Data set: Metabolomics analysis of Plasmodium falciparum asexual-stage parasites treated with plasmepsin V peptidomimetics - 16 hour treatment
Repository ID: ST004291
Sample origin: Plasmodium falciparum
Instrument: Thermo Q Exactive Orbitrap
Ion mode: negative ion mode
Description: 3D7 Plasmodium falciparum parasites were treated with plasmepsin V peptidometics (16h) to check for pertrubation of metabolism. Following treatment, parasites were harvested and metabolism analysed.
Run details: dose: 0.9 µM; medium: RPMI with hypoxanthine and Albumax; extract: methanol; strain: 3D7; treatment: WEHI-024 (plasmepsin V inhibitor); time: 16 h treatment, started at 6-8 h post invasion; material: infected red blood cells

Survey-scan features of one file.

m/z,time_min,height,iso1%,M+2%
762.485,9.19,6.9e4,-,-
979.342,9.19,6.8e4,-,-
235.170,9.19,4.7e4,-,-
301.141,9.21,1.6e5,-,-
1116.642,9.21,5.9e4,-,-
878.711,9.21,5.1e4,-,-
992.690,9.21,4.8e4,-,-
348.888,9.23,1.6e5,-,-
674.799,9.23,1.1e5,-,-
719.765,9.23,9.1e4,-,-
732.429,9.23,6.9e4,-,-
719.098,9.23,6.8e4,-,-
614.158,9.23,5.2e4,-,-
950.693,9.24,1.6e5,-,-
188.907,9.24,6.8e4,-,-
188.917,9.24,6.4e4,-,-
872.074,9.24,5.2e4,-,-
228.901,9.24,5.1e4,-,-
749.766,9.26,1.3e5,-,-
666.281,9.26,9.9e4,-,-
758.776,9.26,8.6e4,-,-
825.230,9.26,8.5e4,-,-
813.737,9.26,8.5e4,-,-
610.825,9.27,1.0e5,-,-
769.774,9.27,7.9e4,-,-
122.958,9.27,7.6e4,-,-
91.639,9.27,6.7e4,-,-
738.115,9.29,6.2e4,-,-
716.130,9.29,5.1e4,-,-
381.203,9.29,5.0e4,-,-
219.045,9.30,2.2e5,-,-
679.505,9.30,9.4e4,-,-
652.790,9.30,6.0e4,-,-
898.210,9.30,6.0e4,-,-
752.770,9.35,5.0e4,-,-
160.062,9.35,4.6e4,-,-
289.141,9.37,1.2e5,-,-
792.246,9.37,7.1e4,-,-
122.982,9.37,7.1e4,-,-
371.219,9.37,7.0e4,-,-
754.420,9.37,6.9e4,-,-
188.916,9.37,5.6e4,-,-
580.815,9.37,4.9e4,-,-
730.786,9.37,4.6e4,-,-
122.977,9.38,7.1e4,-,-
599.833,9.38,5.2e4,-,-
736.800,9.40,1.1e5,-,-
686.281,9.40,8.8e4,-,-
866.719,9.40,7.0e4,-,-
100.993,9.40,5.7e4,-,-
633.297,9.42,6.3e4,-,-
306.077,9.42,4.9e4,-,-
441.864,9.43,7.0e4,-,-
931.193,9.43,6.7e4,-,-
267.066,9.43,6.3e4,-,-
746.753,9.43,6.1e4,-,-
171.139,9.43,6.1e4,-,-
984.175,9.43,6.1e4,-,-
560.818,9.43,5.4e4,-,-
948.730,9.43,4.7e4,-,-
170.997,9.45,9.5e4,-,-
91.639,9.46,5.8e4,-,-
878.212,9.46,5.7e4,-,-
767.751,9.46,5.3e4,-,-
906.734,9.46,4.8e4,-,-
1056.652,9.48,5.9e4,-,-
769.773,9.48,5.8e4,-,-
702.793,9.48,4.8e4,-,-
783.467,9.49,5.4e4,-,-
1120.633,9.49,4.8e4,-,-
853.754,9.49,4.7e4,-,-
654.156,9.51,1.3e5,-,-
661.452,9.51,7.9e4,-,-
188.906,9.51,7.9e4,-,-
122.950,9.51,7.0e4,-,-
666.782,9.51,6.5e4,-,-
557.843,9.51,6.5e4,-,-
100.979,9.51,5.9e4,-,-
228.888,9.51,5.8e4,-,-
124.002,9.51,4.8e4,-,-
294.180,9.53,7.1e4,-,-
504.860,9.53,5.0e4,-,-
641.175,9.54,1.1e5,-,-
188.925,9.54,7.1e4,-,-
122.958,9.54,6.6e4,-,-
91.639,9.54,5.8e4,-,-
228.908,9.54,5.8e4,-,-
676.139,9.54,4.6e4,-,-
188.972,9.56,9.5e4,-,-
100.973,9.56,8.4e4,-,-
122.984,9.56,7.7e4,-,-
719.766,9.56,6.5e4,-,-
217.083,9.56,5.2e4,-,-
150.056,9.57,7.6e4,-,-
100.997,9.57,7.0e4,-,-
508.836,9.57,5.3e4,-,-
377.136,9.59,1.8e5,-,-
251.071,9.61,1.0e5,-,-
570.169,9.61,8.5e4,-,-
122.983,9.61,5.7e4,-,-
686.782,9.62,6.5e4,-,-
188.916,9.62,5.9e4,-,-
416.187,9.62,4.6e4,-,-
535.287,9.64,1.8e5,25,50
642.178,9.64,7.2e4,-,-
272.019,9.64,6.2e4,-,-
90.028,9.64,5.5e4,-,-
378.139,9.64,5.1e4,-,-
521.957,9.65,4.9e4,-,-
116.934,9.67,7.9e4,-,-
146.980,9.67,6.8e4,-,-
992.690,9.67,5.3e4,-,-
812.288,9.67,5.0e4,-,-
248.054,9.69,1.9e5,-,-
122.954,9.69,7.3e4,-,-
188.962,9.69,5.4e4,-,-
806.811,9.70,6.3e4,-,-
865.276,9.70,4.8e4,-,-
204.064,9.72,2.3e5,-,-
415.184,9.72,2.0e5,-,-
147.045,9.72,7.1e4,-,-
587.930,9.72,6.4e4,-,-
270.098,9.72,4.8e4,-,-
119.050,9.73,5.8e4,-,-
415.993,9.73,4.6e4,-,-
154.087,9.75,4.7e4,-,-
775.778,9.77,5.9e4,-,-
481.965,9.77,5.8e4,-,-
168.962,9.77,5.3e4,-,-
570.170,9.78,8.3e4,-,-
171.103,9.78,5.4e4,-,-
267.066,9.78,4.9e4,-,-
676.139,9.78,4.6e4,-,-
669.813,9.80,6.1e4,-,-
100.993,9.80,5.2e4,-,-
120.046,9.81,4.8e4,-,-
490.870,9.83,1.6e5,-,-
634.180,9.83,1.0e5,-,-
616.832,9.83,6.4e4,-,-
438.389,9.83,5.0e4,-,-
437.887,9.84,2.9e5,-,-
240.996,9.84,1.4e5,-,-
135.049,9.84,9.2e4,-,-
457.884,9.84,7.8e4,-,-
649.816,9.84,7.3e4,-,-
135.042,9.84,6.4e4,-,-
385.407,9.84,6.3e4,-,-
405.403,9.84,4.6e4,-,-
278.941,9.86,2.6e5,-,-
158.017,9.86,2.0e5,-,-
494.903,9.86,8.0e4,-,-
514.898,9.86,6.2e4,-,-
100.979,9.86,5.9e4,-,-
335.956,9.87,1.2e5,-,-
134.023,9.87,1.1e5,-,-
337.016,9.87,1.1e5,-,-
346.960,9.87,9.4e4,-,-
686.837,9.87,8.7e4,-,-
373.914,9.87,8.2e4,-,-
441.921,9.87,7.1e4,-,-
377.008,9.87,6.8e4,-,-
558.889,9.87,5.1e4,-,-
193.123,9.87,5.0e4,-,-
315.960,9.89,1.2e5,-,-
421.924,9.89,1.2e5,-,-
439.969,9.89,1.0e5,-,-
587.368,9.89,9.4e4,-,-
315.034,9.89,8.9e4,-,-
596.834,9.89,8.7e4,-,-
702.800,9.89,8.3e4,-,-
352.421,9.89,7.6e4,-,-
578.919,9.89,6.5e4,-,-
452.924,9.89,6.4e4,-,-
479.068,9.89,5.8e4,-,-
320.932,9.89,5.6e4,-,-
175.024,9.89,5.5e4,-,-
563.851,9.89,5.1e4,-,-
527.888,9.89,4.6e4,-,-
395.112,9.91,2.0e5,23,-
417.094,9.91,1.8e5,-,-
342.963,9.91,1.4e5,-,-
388.938,9.91,1.2e5,-,-
525.936,9.91,1.2e5,-,-
293.052,9.91,1.1e5,-,-
280.988,9.91,1.0e5,-,-
135.042,9.91,7.2e4,-,-
135.021,9.91,6.5e4,-,-
545.935,9.91,6.3e4,-,-
282.974,9.91,5.9e4,-,-
386.986,9.91,5.3e4,-,-
479.878,9.91,5.3e4,-,-
158.010,9.91,5.2e4,-,-
737.866,9.91,5.1e4,-,-
419.972,9.92,1.6e5,-,-
136.028,9.92,1.5e5,-,-
580.870,9.92,1.4e5,-,-
219.078,9.92,7.4e4,-,-
704.880,9.92,5.7e4,-,-
442.980,9.92,5.5e4,-,-
439.076,9.94,1.3e5,-,-
545.040,9.94,8.2e4,-,-
366.990,9.94,6.7e4,-,-
332.425,9.94,6.7e4,-,-
629.025,9.94,5.1e4,-,-
523.058,9.94,4.8e4,-,-
492.950,9.95,1.1e5,-,-
299.438,9.95,5.3e4,-,-
970.686,9.95,5.0e4,-,-
472.954,9.97,1.5e5,-,-
461.963,9.97,5.0e4,-,-
569.165,10.00,1.5e5,-,-
254.067,10.00,1.1e5,-,-
121.030,10.00,6.1e4,-,-
237.051,10.03,1.6e5,-,-
700.847,10.03,1.0e5,-,-
431.869,10.03,8.5e4,-,-
348.388,10.03,8.4e4,-,-
742.837,10.03,7.2e4,-,-
489.419,10.05,8.9e4,-,-
227.166,10.05,5.6e4,-,-
120.046,10.05,5.3e4,-,-
613.156,10.06,1.0e5,-,-
841.881,10.06,5.2e4,-,-
516.332,10.06,5.1e4,-,-
150.056,10.06,5.1e4,-,-
495.292,10.06,4.7e4,-,-
466.935,10.08,7.4e4,-,-
802.745,10.08,6.6e4,-,-
519.917,10.08,5.6e4,-,-
682.933,10.09,1.6e5,-,-
579.813,10.09,9.5e4,-,-
753.830,10.09,8.3e4,-,-
456.433,10.09,7.0e4,-,-
709.102,10.09,5.1e4,-,-
791.741,10.09,4.8e4,-,-
652.790,10.11,1.4e5,-,-
894.860,10.11,9.7e4,-,-
247.093,10.11,8.9e4,-,-
284.268,10.11,7.1e4,-,-
647.864,10.11,6.1e4,-,-
100.978,10.11,5.6e4,-,-
212.075,10.11,5.6e4,-,-
377.983,10.11,5.5e4,-,-
146.980,10.11,5.0e4,-,-
381.407,10.13,6.6e4,-,-
237.139,10.14,1.8e5,-,-
630.180,10.14,7.4e4,-,-
93.973,10.14,6.0e4,-,-
128.053,10.14,5.3e4,-,-
864.720,10.14,5.0e4,-,-
212.018,10.16,1.7e5,-,-
773.830,10.16,8.8e4,-,-
128.019,10.16,7.8e4,-,-
100.974,10.16,6.3e4,-,-
122.952,10.16,5.1e4,-,-
616.987,10.17,7.9e4,-,-
535.312,10.17,6.4e4,-,-
477.926,10.17,6.1e4,-,-
519.918,10.17,5.6e4,-,-
438.237,10.17,5.1e4,-,-
255.982,10.19,2.0e5,-,-
361.946,10.19,9.5e4,-,-
168.050,10.19,8.7e4,-,-
434.390,10.19,6.4e4,-,-
204.088,10.19,5.4e4,-,-
295.974,10.20,1.5e5,-,-
766.917,10.22,1.3e5,-,-
388.116,10.22,1.1e5,-,-
522.438,10.22,6.2e4,-,-
435.935,10.23,1.8e5,-,-
761.483,10.23,6.6e4,-,-
596.969,10.23,6.1e4,-,-
128.024,10.23,5.3e4,-,-
580.371,10.23,5.0e4,-,-
170.080,10.25,1.6e5,-,-
488.309,10.25,1.2e5,-,-
128.051,10.25,8.0e4,-,-
512.473,10.25,7.2e4,-,-
569.265,10.25,6.5e4,-,-
532.470,10.25,6.3e4,-,-
607.966,10.25,5.8e4,-,-
510.993,10.28,2.3e5,-,-
348.092,10.28,1.8e5,-,-
116.935,10.28,1.0e5,-,-
713.476,10.28,9.4e4,-,-
214.070,10.28,8.4e4,-,-
202.109,10.28,7.8e4,-,-
629.950,10.28,5.9e4,-,-
196.062,10.28,5.6e4,-,-
638.968,10.30,1.4e5,-,-
618.960,10.30,8.9e4,-,-
744.933,10.30,7.5e4,-,-
171.066,10.30,5.9e4,-,-
788.897,10.31,1.3e5,-,-
565.976,10.31,1.2e5,-,-
679.505,10.31,8.3e4,-,-
158.119,10.31,7.6e4,-,-
227.202,10.31,7.3e4,-,-
407.028,10.31,7.0e4,-,-
707.008,10.31,6.7e4,-,-
489.303,10.33,1.5e5,-,-
512.994,10.33,1.2e5,-,-
264.109,10.33,8.4e4,-,-
219.079,10.33,7.2e4,-,-
105.936,10.34,7.3e4,-,-
753.067,10.34,6.9e4,-,-
696.018,10.36,1.4e5,-,-
160.098,10.36,8.8e4,-,-
406.034,10.37,1.8e5,-,-
685.027,10.37,1.2e5,-,-
632.045,10.37,1.2e5,-,-
541.136,10.39,1.5e5,-,-
762.085,10.39,1.2e5,-,-
626.123,10.42,1.4e5,-,-
235.076,10.42,1.1e5,-,-
239.140,10.42,1.1e5,-,-
773.077,10.42,7.1e4,-,-
692.432,10.44,2.5e5,-,-
236.996,10.44,1.4e5,-,-
837.052,10.44,6.8e4,-,-
184.098,10.45,2.0e5,-,-
321.074,10.45,1.4e5,-,-
687.121,10.45,1.4e5,-,-
918.604,10.45,1.2e5,-,-
167.058,10.45,1.1e5,-,-
225.172,10.45,6.6e4,-,-
387.046,10.47,2.7e5,-,-
643.035,10.47,1.3e5,-,-
122.972,10.47,5.1e4,-,-
969.184,10.48,1.6e5,41,-
448.180,10.48,1.5e5,-,-
122.963,10.48,6.0e4,-,-
106.981,10.48,5.5e4,-,-
779.237,10.50,2.8e5,20,-
863.221,10.50,2.4e5,-,-
136.007,10.50,2.1e5,-,-
367.034,10.50,1.8e5,-,-
713.290,10.50,1.5e5,-,-
262.072,10.50,1.4e5,-,-
793.084,10.50,1.3e5,-,-
249.056,10.50,1.2e5,-,-
101.734,10.50,5.6e4,-,-
581.155,10.51,1.8e5,-,-
259.045,10.51,1.4e5,-,-
101.736,10.51,1.0e5,-,-
995.353,10.51,7.3e4,-,-
100.989,10.51,6.0e4,-,-
319.096,10.51,6.0e4,-,-
101.847,10.51,4.6e4,-,-
93.973,10.53,2.3e5,-,-
1017.335,10.53,1.1e5,-,-
188.931,10.53,5.2e4,-,-
237.033,10.54,2.0e5,-,-
267.074,10.54,1.2e5,-,-
885.200,10.56,2.2e5,-,-
261.081,10.56,7.2e4,-,-
322.069,10.56,5.9e4,-,-
839.144,10.56,4.6e4,-,-
815.067,10.57,1.8e5,-,-
647.102,10.57,1.8e5,-,-
168.050,10.57,1.2e5,-,-
892.126,10.57,1.1e5,-,-
720.093,10.57,1.1e5,-,-
643.034,10.59,1.3e5,-,-
1075.149,10.59,9.9e4,-,-
512.993,10.60,1.0e5,-,-
638.969,10.62,1.3e5,-,-
837.050,10.62,9.9e4,-,-
632.044,10.62,9.2e4,-,-
713.476,10.62,9.1e4,-,-
613.156,10.62,9.0e4,-,-
565.976,10.64,1.6e5,-,-
682.933,10.64,1.5e5,-,-
696.018,10.64,1.3e5,-,-
685.026,10.64,9.8e4,-,-
921.032,10.64,9.5e4,-,-
749.001,10.64,7.6e4,-,-
171.139,10.64,6.4e4,-,-
618.958,10.64,6.3e4,-,-
766.916,10.65,1.5e5,-,-
489.303,10.65,1.4e5,27,-
788.898,10.65,1.2e5,-,-
577.969,10.65,8.2e4,-,-
325.185,10.65,7.7e4,-,-
899.049,10.65,6.9e4,-,-
555.988,10.65,6.7e4,-,-
661.951,10.65,5.8e4,-,-
569.265,10.65,5.5e4,-,-
534.005,10.65,5.0e4,-,-
455.931,10.67,2.8e5,-,-
435.935,10.67,1.9e5,-,-
523.984,10.67,7.8e4,-,-
634.180,10.67,7.4e4,-,-
577.468,10.67,6.1e4,-,-
616.986,10.67,5.8e4,-,-
607.967,10.67,5.0e4,-,-
744.931,10.67,4.9e4,-,-
477.927,10.67,4.9e4,-,-
488.917,10.68,2.9e5,-,-
250.940,10.68,5.2e4,-,-
